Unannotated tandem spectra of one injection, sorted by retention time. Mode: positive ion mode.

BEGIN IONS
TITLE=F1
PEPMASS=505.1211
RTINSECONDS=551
85.025 3
127.041 3
153.016 14
255.063 2
256.057 2
257.081 100
258.082 20
259.081 2
END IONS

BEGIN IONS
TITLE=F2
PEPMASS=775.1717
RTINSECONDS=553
257.077 14
259.081 3
271.061 100
272.064 38
505.144 5
687.739 3
END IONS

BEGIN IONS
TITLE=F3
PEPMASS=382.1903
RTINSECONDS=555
73.027 10
91.054 5
105.078 4
117.035 4
131.049 100
132.052 7
175.075 28
176.078 8
188.086 8
217.102 4
249.981 4
279.134 4
323.129 58
324.134 20
325.142 9
END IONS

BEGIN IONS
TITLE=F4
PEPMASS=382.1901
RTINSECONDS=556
73.027 12
92.055 4
103.055 5
131.049 100
131.140 4
132.054 7
137.081 4
175.078 22
176.078 9
188.077 5
189.079 4
203.068 14
204.068 7
205.157 5
218.058 5
257.127 3
258.112 4
323.126 74
324.130 16
324.376 4
325.132 4
380.373 5
END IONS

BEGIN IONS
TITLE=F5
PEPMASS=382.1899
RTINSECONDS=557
103.057 5
131.049 100
132.055 9
151.043 5
175.074 23
176.067 4
188.075 7
193.075 4
203.068 8
219.032 4
321.113 4
322.823 4
323.131 69
324.130 18
382.195 31
END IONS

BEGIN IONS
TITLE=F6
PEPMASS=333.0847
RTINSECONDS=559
113.013 5
145.034 5
147.030 4
150.067 3
151.072 4
153.044 4
168.004 21
177.052 24
178.057 6
183.029 100
184.034 11
186.035 5
197.036 3
END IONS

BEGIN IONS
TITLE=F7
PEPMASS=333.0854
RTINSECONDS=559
137.059 6
140.012 5
145.028 15
149.057 3
150.063 3
151.112 3
168.003 31
177.056 26
183.029 100
184.035 8
209.043 7
209.075 5
252.026 3
END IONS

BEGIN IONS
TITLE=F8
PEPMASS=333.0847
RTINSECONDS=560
125.062 3
131.060 5
145.028 14
150.071 3
160.122 3
168.003 21
169.007 3
177.055 31
178.062 4
183.030 100
184.032 16
184.139 3
197.045 9
199.148 3
259.065 4
END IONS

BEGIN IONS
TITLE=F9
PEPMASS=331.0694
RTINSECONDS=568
69.067 15
102.022 11
131.062 11
176.076 11
178.023 10
183.025 18
189.053 37
203.078 13
214.060 10
229.102 16
230.069 11
244.106 14
245.136 10
270.053 26
286.049 16
301.018 11
313.173 30
315.046 100
316.053 43
317.063 13
END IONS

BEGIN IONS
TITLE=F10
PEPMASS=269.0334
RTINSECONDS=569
68.996 21
103.052 18
105.035 11
105.076 8
139.004 100
165.019 8
241.046 47
242.050 19
254.044 8
END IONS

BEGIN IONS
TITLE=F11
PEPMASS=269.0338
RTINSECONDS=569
68.996 19
71.017 9
103.054 19
105.032 27
111.027 10
139.003 100
165.015 19
167.030 11
169.022 10
202.007 10
241.050 92
242.048 27
END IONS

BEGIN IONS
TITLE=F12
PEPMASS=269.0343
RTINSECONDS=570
68.996 39
103.054 25
105.034 14
106.035 13
123.012 16
139.002 100
153.034 10
167.002 23
184.998 11
241.049 97
242.048 15
END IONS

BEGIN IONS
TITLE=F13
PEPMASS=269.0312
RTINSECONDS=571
68.997 23
103.053 19
105.028 20
106.035 10
111.011 9
128.073 7
139.002 100
157.023 8
163.109 8
166.998 16
167.047 12
167.995 10
215.072 8
241.052 72
242.051 20
END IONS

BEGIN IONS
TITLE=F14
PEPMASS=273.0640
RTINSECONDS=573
68.995 12
91.054 5
103.054 10
103.127 4
104.054 5
105.072 4
123.025 5
131.048 23
132.053 3
153.017 4
157.064 4
166.995 13
167.036 9
168.022 4
169.013 100
170.024 11
187.017 4
271.058 31
271.139 5
END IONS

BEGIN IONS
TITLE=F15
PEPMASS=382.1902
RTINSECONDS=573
73.026 9
86.093 4
103.052 9
131.050 91
132.056 10
132.089 6
175.074 27
188.084 5
203.064 3
228.127 4
265.052 4
280.093 4
323.129 100
324.134 16
325.133 3
END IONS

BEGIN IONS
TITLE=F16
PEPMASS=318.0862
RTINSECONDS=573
103.059 6
105.068 8
111.080 7
131.048 21
181.015 7
197.008 100
198.014 12
215.020 36
302.057 5
END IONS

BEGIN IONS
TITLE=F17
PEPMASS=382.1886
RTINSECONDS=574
73.029 4
103.055 3
131.049 100
132.054 9
175.073 31
176.082 3
188.078 5
203.067 5
204.074 3
323.128 69
324.131 18
325.129 3
END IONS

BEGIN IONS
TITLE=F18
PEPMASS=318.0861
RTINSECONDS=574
67.061 6
68.995 9
101.028 14
127.004 5
129.019 5
131.047 22
132.048 5
197.008 100
198.014 6
215.018 57
216.018 6
301.068 5
302.052 8
END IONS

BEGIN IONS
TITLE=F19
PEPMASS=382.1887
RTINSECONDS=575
73.032 3
103.054 5
131.049 100
132.054 9
175.077 32
176.079 2
188.082 5
203.071 7
323.126 94
324.131 23
325.131 3
END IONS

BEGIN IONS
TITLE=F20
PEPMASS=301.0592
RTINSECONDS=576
68.996 10
83.014 5
101.024 26
103.054 4
105.069 4
127.001 9
129.017 4
131.048 20
132.050 4
197.008 100
198.011 7
215.019 40
216.022 4
286.046 11
END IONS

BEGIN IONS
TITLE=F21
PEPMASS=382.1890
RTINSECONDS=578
73.026 4
86.096 3
91.061 3
103.053 5
131.049 100
132.052 12
133.056 2
175.075 24
176.082 4
188.086 4
201.135 2
203.068 10
204.071 3
323.129 91
324.133 21
325.132 6
END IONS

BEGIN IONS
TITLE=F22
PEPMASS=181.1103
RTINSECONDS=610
67.055 15
69.072 22
77.038 18
79.053 37
81.071 18
91.054 35
93.070 58
95.087 60
105.069 26
107.085 100
108.089 9
109.061 10
109.101 14
119.086 18
121.062 15
121.100 73
122.064 10
130.076 15
135.115 63
139.073 14
145.101 12
163.111 19
END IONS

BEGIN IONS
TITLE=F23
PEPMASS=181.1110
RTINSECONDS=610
67.056 9
69.070 15
77.037 14
79.055 37
81.071 23
83.047 11
91.054 31
93.069 80
95.086 39
105.070 26
107.085 100
109.101 8
119.086 22
121.064 18
121.100 40
135.081 8
135.116 84
136.122 9
139.077 19
145.101 18
148.092 10
163.114 31
END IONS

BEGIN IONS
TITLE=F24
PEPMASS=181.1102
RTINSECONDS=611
67.052 18
69.069 10
77.039 16
79.053 40
81.069 16
91.054 38
93.069 70
95.048 10
95.085 41
97.063 10
105.071 25
107.086 100
109.102 17
111.047 10
119.086 22
121.064 22
121.102 48
135.115 54
136.120 11
139.075 11
145.101 24
163.111 14
END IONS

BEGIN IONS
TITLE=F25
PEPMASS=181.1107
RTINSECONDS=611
67.054 13
69.070 16
77.040 13
79.053 34
81.070 24
91.054 33
93.070 85
95.048 7
95.086 38
97.065 9
105.070 33
107.085 100
108.091 9
119.087 19
121.064 17
121.101 68
130.079 9
135.118 52
136.120 8
139.079 13
145.100 19
163.110 37
END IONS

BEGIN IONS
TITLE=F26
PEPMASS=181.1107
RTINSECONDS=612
67.053 15
69.069 10
77.041 14
79.053 33
81.070 26
91.054 31
93.070 82
95.085 42
97.067 11
105.072 34
107.086 100
108.087 12
109.103 9
111.045 9
119.084 17
121.064 15
121.102 57
130.079 9
135.116 72
139.077 9
145.100 17
163.110 19
END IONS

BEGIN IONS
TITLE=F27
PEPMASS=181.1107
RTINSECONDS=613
67.055 8
69.033 9
69.070 9
77.036 15
79.053 23
81.068 16
91.055 25
93.070 57
95.086 34
97.066 7
105.069 24
107.086 100
108.090 7
119.086 23
120.091 7
121.064 24
121.101 54
125.060 9
135.116 48
139.073 10
145.100 19
163.112 30
END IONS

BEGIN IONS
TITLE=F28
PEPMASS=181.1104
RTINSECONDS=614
69.069 15
77.038 10
79.054 44
81.068 19
91.054 42
93.069 75
95.084 20
97.064 14
105.071 28
107.049 7
107.086 100
109.061 7
111.042 9
111.079 7
119.084 12
121.064 16
121.102 44
125.065 8
135.118 54
139.077 10
145.101 17
163.113 31
END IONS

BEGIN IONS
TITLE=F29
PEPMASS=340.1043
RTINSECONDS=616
131.049 4
165.011 6
177.027 6
191.032 100
192.047 8
295.096 65
296.097 11
END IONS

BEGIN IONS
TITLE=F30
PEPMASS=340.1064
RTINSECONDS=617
109.021 3
131.047 4
177.010 4
191.033 100
191.133 3
192.035 12
219.034 13
253.093 5
295.097 55
295.204 3
296.094 8
297.099 4
323.088 5
END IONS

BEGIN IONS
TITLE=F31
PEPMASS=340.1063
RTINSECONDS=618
131.049 3
132.053 3
153.105 2
177.013 3
191.033 100
192.037 12
219.028 8
253.091 3
295.095 54
296.098 14
297.103 2
323.086 3
END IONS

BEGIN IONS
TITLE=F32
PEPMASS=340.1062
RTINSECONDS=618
68.996 2
131.049 4
191.033 100
192.036 14
219.029 7
253.089 3
295.096 64
296.101 20
297.097 2
323.091 2
END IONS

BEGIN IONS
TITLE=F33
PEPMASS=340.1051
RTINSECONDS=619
107.048 3
109.032 2
131.046 4
191.034 100
192.036 11
193.036 4
219.035 6
253.088 2
280.131 2
295.097 58
296.098 12
296.179 2
297.105 2
323.105 5
END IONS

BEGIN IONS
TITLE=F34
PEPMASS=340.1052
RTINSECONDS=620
109.031 4
131.051 4
177.044 2
191.034 100
192.037 18
193.038 2
219.028 5
242.101 3
253.097 4
295.097 61
296.101 13
323.093 5
END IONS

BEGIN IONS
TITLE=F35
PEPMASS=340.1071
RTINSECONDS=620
131.047 3
151.038 3
191.034 100
192.035 10
219.026 6
253.082 3
295.098 49
296.099 15
297.108 4
323.093 4
END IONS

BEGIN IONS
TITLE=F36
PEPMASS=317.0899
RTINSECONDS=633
91.063 5
136.010 3
147.047 6
164.008 5
165.017 7
165.050 4
182.020 12
183.033 6
197.043 100
198.060 11
199.079 6
297.154 4
END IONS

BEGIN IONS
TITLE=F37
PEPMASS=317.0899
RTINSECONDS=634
96.020 2
97.046 2
136.006 3
147.047 6
164.006 3
165.014 4
182.020 18
183.044 4
197.044 100
198.050 13
END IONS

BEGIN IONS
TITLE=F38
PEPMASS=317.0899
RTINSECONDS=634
147.044 12
164.005 3
182.021 12
183.023 3
197.045 100
198.049 9
199.048 4
END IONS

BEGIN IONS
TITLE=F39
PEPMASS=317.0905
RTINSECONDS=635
136.014 4
147.045 8
164.010 2
182.021 13
197.045 100
198.046 10
END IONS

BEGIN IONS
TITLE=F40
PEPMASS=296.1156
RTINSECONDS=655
103.053 25
104.060 6
131.050 100
132.051 22
133.056 4
END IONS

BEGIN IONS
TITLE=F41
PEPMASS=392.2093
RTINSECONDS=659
268.099 100
269.100 25
308.107 14
336.156 14
END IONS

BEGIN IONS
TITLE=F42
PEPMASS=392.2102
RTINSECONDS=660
256.095 9
268.094 100
269.096 15
336.194 14
END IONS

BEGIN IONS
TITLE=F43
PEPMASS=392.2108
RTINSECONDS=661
91.053 15
226.098 15
268.096 100
269.097 37
337.143 16
END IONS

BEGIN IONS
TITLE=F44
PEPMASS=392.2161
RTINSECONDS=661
268.097 100
269.098 33
281.101 28
289.197 20
336.154 22
END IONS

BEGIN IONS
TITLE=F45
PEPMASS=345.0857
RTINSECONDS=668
105.077 11
135.121 9
136.015 12
284.070 35
285.060 9
300.103 9
312.062 83
313.061 22
314.095 9
315.050 9
329.187 11
330.076 100
331.069 27
END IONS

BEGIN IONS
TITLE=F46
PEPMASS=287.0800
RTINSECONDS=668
103.052 6
131.049 25
137.015 3
153.014 3
168.004 6
181.020 6
183.030 100
184.028 11
185.036 4
200.029 3
285.066 4
285.128 3
END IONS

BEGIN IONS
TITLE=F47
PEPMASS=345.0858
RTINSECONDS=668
83.085 12
114.107 8
284.067 42
285.071 12
312.061 89
313.067 7
315.049 12
330.074 100
331.090 16
END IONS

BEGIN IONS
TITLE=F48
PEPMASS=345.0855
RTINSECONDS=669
83.082 10
207.056 10
284.076 46
285.041 11
285.087 11
287.051 9
297.092 8
312.063 100
313.059 43
329.173 8
330.077 97
330.174 13
331.090 14
332.099 17
332.240 10
END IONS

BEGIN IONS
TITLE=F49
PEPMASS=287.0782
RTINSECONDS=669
91.081 3
103.054 9
125.018 4
129.011 2
131.047 18
149.031 2
153.014 3
168.003 6
181.013 2
181.043 2
183.029 100
184.030 9
185.029 3
199.024 2
285.066 3
END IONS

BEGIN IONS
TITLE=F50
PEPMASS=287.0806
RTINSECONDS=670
99.041 2
103.053 5
131.051 18
132.052 4
137.024 2
147.138 2
153.021 5
168.005 3
181.010 5
183.029 100
184.032 10
209.043 2
237.085 2
245.077 3
END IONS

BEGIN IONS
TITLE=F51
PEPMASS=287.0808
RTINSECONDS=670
81.066 3
91.051 4
103.055 4
125.020 2
131.051 15
137.023 2
149.104 2
151.005 3
153.017 6
166.030 2
168.007 5
181.015 4
183.029 100
184.031 10
199.024 3
199.161 2
285.076 4
END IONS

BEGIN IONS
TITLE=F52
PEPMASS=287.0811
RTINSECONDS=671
71.062 3
103.055 5
127.043 3
131.054 12
131.096 2
132.054 4
137.025 3
153.015 6
181.046 2
182.040 2
183.028 100
183.117 4
184.033 10
199.034 2
285.075 3
END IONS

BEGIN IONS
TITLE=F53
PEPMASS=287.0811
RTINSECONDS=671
91.054 3
103.054 8
125.023 3
131.050 19
132.054 2
153.014 4
168.005 3
183.029 100
184.033 12
184.085 3
209.090 3
END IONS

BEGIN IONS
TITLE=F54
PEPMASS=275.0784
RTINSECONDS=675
71.060 6
103.055 15
110.102 4
131.049 100
132.050 8
143.031 17
173.059 5
END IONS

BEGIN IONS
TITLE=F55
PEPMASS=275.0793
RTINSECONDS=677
103.055 10
131.049 100
132.051 12
143.033 7
155.050 2
173.061 7
215.067 5
END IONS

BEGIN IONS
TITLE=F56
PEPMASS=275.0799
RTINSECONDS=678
103.053 16
131.049 100
132.053 8
143.033 10
173.063 6
173.097 2
215.068 11
END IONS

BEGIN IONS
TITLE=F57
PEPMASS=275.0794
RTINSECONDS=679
103.054 10
131.049 100
132.051 10
143.036 10
173.057 9
215.079 4
END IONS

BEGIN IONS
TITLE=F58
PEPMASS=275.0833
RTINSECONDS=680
93.068 2
103.054 8
131.049 100
132.052 12
143.034 13
147.109 2
173.060 11
215.066 6
END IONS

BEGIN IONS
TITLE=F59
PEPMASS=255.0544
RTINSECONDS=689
129.029 40
153.017 100
END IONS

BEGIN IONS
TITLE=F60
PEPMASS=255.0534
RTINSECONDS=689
67.078 17
82.949 12
93.073 15
153.018 100
209.052 13
END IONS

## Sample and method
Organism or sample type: Eremophila sargentii
Mass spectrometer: micrOTOF-Q II
This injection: material: leaf extract; setting: eremean; phylogenetic clade: h14
Data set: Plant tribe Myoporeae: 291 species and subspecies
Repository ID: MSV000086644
